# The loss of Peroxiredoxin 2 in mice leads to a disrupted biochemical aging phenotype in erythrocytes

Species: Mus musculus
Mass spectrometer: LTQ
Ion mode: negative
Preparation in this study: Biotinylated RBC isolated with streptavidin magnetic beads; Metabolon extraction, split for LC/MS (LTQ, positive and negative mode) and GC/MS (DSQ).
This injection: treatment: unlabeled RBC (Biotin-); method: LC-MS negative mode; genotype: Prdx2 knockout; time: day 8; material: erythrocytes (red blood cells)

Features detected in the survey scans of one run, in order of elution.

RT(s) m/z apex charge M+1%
201 272.4 1.7e3 - -
201 224.2 1.5e3 - -
201 518.6 1.3e3 1 43
201 208.1 6.7e3 - -
201 502.0 1.7e3 - -
201 344.8 1.6e3 - -
202 633.1 1.6e3 - -
202 258.2 1.6e3 - -
202 392.5 1.5e3 - -
202 142.3 6.6e3 - -
202 252.1 6.0e3 - -
202 504.6 1.4e3 - -
202 479.8 1.4e3 - -
203 328.4 2.7e3 - -
203 312.5 2.5e3 - -
203 261.1 1.9e3 - -
203 454.7 1.4e3 - -
203 333.6 2.0e3 - -
203 606.4 1.6e3 - -
203 442.6 1.4e3 - -
204 440.5 2.3e3 - -
204 779.5 1.8e3 - -
204 780.4 1.6e3 - -
204 424.7 1.5e3 - -
204 396.4 1.5e3 - -
204 208.1 5.3e3 - -
204 313.4 3.3e3 - -
204 265.3 1.8e3 - -
204 274.1 1.4e3 - -
205 313.1 5.6e3 - -
205 316.4 3.1e3 - -
205 518.1 1.7e3 - -
205 394.6 1.4e3 - -
205 456.6 1.4e3 - -
205 204.3 1.7e3 - -
205 262.4 1.4e3 - -
206 327.0 2.2e3 - -
206 434.2 2.0e3 - -
206 384.7 1.7e3 - -
206 432.2 6.1e3 1 39
206 326.3 1.4e3 - -
206 203.0 2.3e3 - -
207 240.2 3.1e3 - -
207 489.0 1.4e3 - -
207 328.7 3.8e3 - -
207 315.2 1.8e3 - -
207 457.1 1.7e3 - -
207 247.0 1.7e3 - -
207 416.8 1.4e3 - -
207 623.7 1.3e3 - -
208 456.2 2.5e3 1 30
208 273.1 1.9e3 - -
208 342.6 1.5e3 - -
208 154.2 3.2e3 - -
208 608.2 1.5e3 - -
208 690.9 1.3e3 - -
209 136.2 8.2e3 - -
209 286.6 2.8e3 - -
209 192.2 1.8e3 - -
209 382.8 1.5e3 - -
209 500.2 1.9e3 - -
209 378.7 1.5e3 - -
209 268.3 1.4e3 - -
209 525.6 1.4e3 - -
210 156.2 2.8e3 - -
210 288.9 1.5e3 - -
210 294.7 2.0e3 - -
210 370.6 1.3e3 - -
211 884.3 1.7e3 - -
211 396.6 1.3e3 - -
211 327.9 1.5e3 - -
212 313.1 4.7e3 1 30
212 344.8 1.7e3 - -
212 441.7 1.4e3 - -
212 522.6 1.4e3 - -
212 144.3 7.0e3 - -
212 327.2 1.7e3 - -
212 520.7 1.4e3 - -
212 438.9 1.5e3 - -
212 868.6 1.4e3 - -
213 477.4 2.7e3 - -
213 328.3 1.7e3 - -
213 363.3 1.6e3 - -
213 953.4 6.8e3 1 49
213 476.5 4.8e3 - -
213 202.3 4.2e3 - -
213 441.3 1.7e3 - -
213 332.8 1.4e3 - -
213 236.5 1.4e3 - -
214 372.3 1.9e3 - -
214 704.7 1.4e3 - -
214 338.0 1.4e3 - -
215 365.3 1.9e3 - -
215 302.4 1.9e3 - -
215 502.1 1.7e3 - -
215 397.9 1.4e3 - -
215 221.1 3.5e3 - -
215 270.3 2.5e3 - -
215 309.3 1.5e3 - -
215 388.4 1.5e3 - -
